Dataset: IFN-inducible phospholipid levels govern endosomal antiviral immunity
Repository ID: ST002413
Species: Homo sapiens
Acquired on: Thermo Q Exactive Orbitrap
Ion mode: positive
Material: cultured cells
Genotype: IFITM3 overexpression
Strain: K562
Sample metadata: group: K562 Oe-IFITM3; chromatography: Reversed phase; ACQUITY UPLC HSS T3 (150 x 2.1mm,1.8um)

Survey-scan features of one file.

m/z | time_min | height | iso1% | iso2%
366.9756 | 9.86 | 4.6e4 | - | -
368.3889 | 9.86 | 3.6e4 | - | -
718.5735 | 9.86 | 3.0e4 | 50 | -
216.0530 | 9.86 | 1.8e4 | - | -
549.4129 | 9.86 | 1.7e4 | - | -
612.9845 | 9.86 | 1.5e4 | - | -
289.9320 | 9.86 | 1.2e4 | - | -
795.5688 | 9.86 | 1.2e4 | - | -
425.2875 | 9.86 | 1.1e4 | - | -
783.6128 | 9.86 | 1.1e4 | - | -
328.1860 | 9.86 | 1.1e4 | - | -
644.9329 | 9.86 | 1.1e4 | - | -
313.1435 | 9.86 | 9.9e3 | - | -
700.5723 | 9.88 | 8.9e4 | 42 | -
792.5895 | 9.88 | 3.7e4 | 47 | -
127.1275 | 9.88 | 3.5e4 | - | -
238.0610 | 9.88 | 3.4e4 | - | -
244.0608 | 9.88 | 1.7e4 | - | -
227.9966 | 9.88 | 1.3e4 | - | -
154.1230 | 9.88 | 1.2e4 | - | -
270.0019 | 9.88 | 1.2e4 | - | -
546.4877 | 9.88 | 1.2e4 | - | -
756.5515 | 9.89 | 8.9e4 | 50 | -
753.5882 | 9.89 | 4.1e4 | - | -
704.5581 | 9.89 | 3.6e4 | 38 | -
705.5275 | 9.89 | 3.6e4 | 44 | -
674.5123 | 9.89 | 2.1e4 | - | -
774.5407 | 9.89 | 1.4e4 | - | -
387.1804 | 9.89 | 1.3e4 | - | -
420.3188 | 9.89 | 1.0e4 | - | -
742.5742 | 9.91 | 8.3e4 | 43 | -
730.5380 | 9.91 | 2.3e4 | - | -
769.5926 | 9.91 | 1.8e4 | - | -
222.0650 | 9.91 | 1.2e4 | - | -
834.6000 | 9.92 | 4.8e4 | 58 | -
746.5098 | 9.92 | 4.6e4 | 39 | -
841.5288 | 9.92 | 3.9e4 | 39 | -
169.1639 | 9.92 | 2.2e4 | - | -
278.1276 | 9.92 | 1.4e4 | - | -
237.1374 | 9.92 | 9.9e3 | - | -
730.5740 | 9.94 | 5.1e4 | 39 | -
279.1481 | 9.94 | 3.0e4 | - | -
952.5220 | 9.94 | 2.4e4 | - | -
556.5302 | 9.94 | 1.9e4 | - | -
277.1690 | 9.94 | 1.8e4 | - | -
861.5278 | 9.94 | 1.7e4 | - | -
798.5994 | 9.94 | 1.6e4 | - | -
251.2008 | 9.94 | 1.5e4 | - | -
183.1765 | 9.94 | 1.5e4 | - | -
310.3104 | 9.94 | 1.3e4 | - | -
155.1751 | 9.94 | 1.3e4 | - | -
208.2102 | 9.94 | 1.1e4 | - | -
772.5250 | 9.95 | 7.3e4 | 43 | -
818.6381 | 9.95 | 5.6e4 | 43 | -
155.1477 | 9.95 | 5.4e4 | - | -
783.0689 | 9.95 | 3.9e4 | - | -
184.0734 | 9.95 | 3.7e4 | - | -
840.5254 | 9.95 | 3.2e4 | - | -
877.5252 | 9.95 | 2.2e4 | 85 | -
864.5692 | 9.95 | 2.1e4 | - | -
880.4990 | 9.95 | 1.7e4 | - | -
258.1381 | 9.95 | 1.5e4 | - | -
854.4799 | 9.95 | 1.4e4 | - | -
197.1939 | 9.95 | 1.4e4 | - | -
883.5208 | 9.95 | 1.3e4 | - | -
925.5019 | 9.95 | 1.2e4 | - | -
141.1566 | 9.95 | 1.1e4 | - | -
700.5276 | 9.97 | 7.3e4 | 45 | -
249.2484 | 9.97 | 2.3e4 | - | -
853.4802 | 9.97 | 1.5e4 | - | -
706.5729 | 9.97 | 1.4e4 | - | -
792.5536 | 9.98 | 6.7e4 | 49 | -
798.5407 | 9.98 | 5.9e4 | 49 | -
740.5202 | 10.00 | 8.8e4 | 47 | -
495.4411 | 10.00 | 3.6e4 | - | -
530.4781 | 10.00 | 3.5e4 | - | -
762.5029 | 10.00 | 2.1e4 | - | -
844.6540 | 10.00 | 1.8e4 | - | -
183.1778 | 10.00 | 1.5e4 | - | -
262.1502 | 10.00 | 1.2e4 | - | -
881.4979 | 10.00 | 1.1e4 | - | -
776.5586 | 10.01 | 6.9e4 | 57 | 21
832.5829 | 10.01 | 4.7e4 | 47 | -
535.4338 | 10.01 | 3.5e4 | - | -
480.9266 | 10.01 | 3.0e4 | - | -
132.1332 | 10.01 | 2.4e4 | - | -
279.1846 | 10.01 | 2.0e4 | - | -
824.5564 | 10.01 | 1.9e4 | - | -
500.4676 | 10.01 | 1.5e4 | - | -
548.9141 | 10.01 | 1.4e4 | - | -
399.3263 | 10.01 | 1.2e4 | - | -
174.1279 | 10.01 | 1.0e4 | - | -
733.6214 | 10.03 | 7.8e4 | 49 | -
893.5596 | 10.03 | 5.7e4 | 54 | -
483.4408 | 10.03 | 4.5e4 | 35 | -
505.4227 | 10.03 | 3.7e4 | - | -
634.5770 | 10.03 | 1.8e4 | - | -
186.1491 | 10.03 | 1.2e4 | - | -
538.5195 | 10.04 | 9.1e4 | 39 | -
520.5090 | 10.04 | 6.2e4 | - | -
596.5728 | 10.04 | 5.5e4 | - | -
560.5015 | 10.04 | 4.7e4 | - | -
547.4008 | 10.04 | 4.6e4 | - | -
738.5430 | 10.04 | 4.0e4 | - | -
858.5971 | 10.04 | 3.5e4 | 54 | -
732.5879 | 10.04 | 1.8e4 | - | -
756.5888 | 10.04 | 1.3e4 | - | -
227.2010 | 10.04 | 1.1e4 | - | -
790.5332 | 10.06 | 9.6e4 | 54 | -
536.1655 | 10.06 | 5.6e4 | 49 | -
812.5168 | 10.06 | 3.3e4 | - | -
169.1773 | 10.06 | 2.3e4 | - | -
748.5279 | 10.06 | 1.6e4 | - | -
688.5270 | 10.06 | 1.4e4 | - | -
516.9663 | 10.06 | 1.2e4 | - | -
726.5427 | 10.06 | 7.1e4 | 41 | -
816.5513 | 10.06 | 6.8e4 | 57 | -
764.5577 | 10.06 | 4.0e4 | 62 | -
755.6122 | 10.06 | 3.9e4 | - | -
788.5170 | 10.06 | 3.2e4 | - | -
838.5326 | 10.06 | 1.6e4 | - | -
603.5337 | 10.06 | 1.6e4 | - | -
734.4362 | 10.06 | 1.3e4 | - | -
387.1803 | 10.06 | 1.3e4 | - | -
748.5849 | 10.09 | 8.4e4 | 47 | -
730.6197 | 10.09 | 5.4e4 | - | -
556.4938 | 10.09 | 3.5e4 | - | -
561.4480 | 10.09 | 2.5e4 | - | -
739.5470 | 10.09 | 2.0e4 | - | -
127.1181 | 10.09 | 1.7e4 | - | -
521.4565 | 10.09 | 1.5e4 | - | -
266.1730 | 10.09 | 1.3e4 | - | -
721.5498 | 10.09 | 1.1e4 | - | -
181.9789 | 10.09 | 1.1e4 | - | -
769.6280 | 10.09 | 1.0e4 | - | -
300.2898 | 10.09 | 9.5e3 | - | -
220.0026 | 10.12 | 1.7e4 | - | -
132.1023 | 10.12 | 1.3e4 | - | -
132.1450 | 10.12 | 1.1e4 | - | -
132.0843 | 10.12 | 1.1e4 | - | -
718.5739 | 10.12 | 6.6e4 | 42 | -
660.5411 | 10.12 | 1.9e4 | - | -
881.5600 | 10.12 | 1.7e4 | - | -
575.4804 | 10.12 | 1.3e4 | - | -
154.1230 | 10.12 | 1.1e4 | - | -
255.1955 | 10.12 | 1.0e4 | - | -
517.4253 | 10.14 | 5.9e4 | - | -
497.4565 | 10.14 | 2.2e4 | - | -
740.5566 | 10.14 | 1.8e4 | - | -
714.5435 | 10.14 | 1.7e4 | - | -
835.6017 | 10.14 | 1.3e4 | - | -
202.9942 | 10.14 | 1.1e4 | - | -
204.9541 | 10.14 | 1.0e4 | - | -
732.5539 | 10.15 | 1.0e5 | 60 | -
540.5352 | 10.15 | 8.7e4 | 38 | -
238.0358 | 10.15 | 5.5e4 | - | -
549.4496 | 10.15 | 1.6e4 | - | -
544.4935 | 10.15 | 1.4e4 | - | -
582.5098 | 10.17 | 3.0e4 | - | -
587.4646 | 10.17 | 1.8e4 | - | -
509.4565 | 10.17 | 1.6e4 | - | -
604.5305 | 10.17 | 1.3e4 | - | -
246.0326 | 10.17 | 1.2e4 | - | -
218.9625 | 10.17 | 9.4e3 | - | -
770.5680 | 10.18 | 1.0e5 | 50 | -
720.5896 | 10.18 | 7.1e4 | 49 | -
776.5580 | 10.18 | 6.8e4 | 58 | -
728.6037 | 10.18 | 6.4e4 | 52 | -
206.9920 | 10.18 | 4.5e4 | - | -
178.0500 | 10.18 | 3.3e4 | - | -
800.6161 | 10.18 | 3.1e4 | 53 | -
518.4285 | 10.18 | 2.6e4 | - | -
742.5751 | 10.18 | 1.5e4 | - | -
660.5924 | 10.18 | 1.4e4 | - | -
277.9219 | 10.18 | 1.4e4 | - | -
168.1577 | 10.18 | 1.1e4 | - | -
614.4118 | 10.18 | 1.0e4 | - | -
572.4885 | 10.20 | 1.0e5 | 40 | -
300.9464 | 10.20 | 9.6e4 | - | -
768.5870 | 10.20 | 8.5e4 | 43 | -
613.5153 | 10.20 | 2.1e4 | - | -
276.9020 | 10.20 | 1.9e4 | - | -
450.9367 | 10.20 | 1.5e4 | - | -
302.9446 | 10.20 | 1.4e4 | - | -
578.9032 | 10.20 | 1.2e4 | - | -
152.1072 | 10.20 | 1.1e4 | - | -
724.5248 | 10.21 | 1.1e5 | 45 | 16
794.6043 | 10.21 | 4.4e4 | 49 | -
433.0048 | 10.21 | 4.2e4 | - | -
244.9540 | 10.21 | 3.4e4 | - | -
640.5874 | 10.21 | 2.2e4 | - | -
853.5649 | 10.21 | 1.9e4 | - | -
577.4436 | 10.21 | 1.9e4 | - | -
234.9174 | 10.21 | 1.8e4 | - | -
226.0229 | 10.23 | 3.8e4 | - | -
618.5453 | 10.23 | 2.7e4 | - | -
134.1451 | 10.23 | 1.1e4 | - | -
770.6048 | 10.24 | 8.0e4 | 48 | -
774.5412 | 10.24 | 7.8e4 | 47 | -
225.0025 | 10.24 | 2.6e4 | - | -
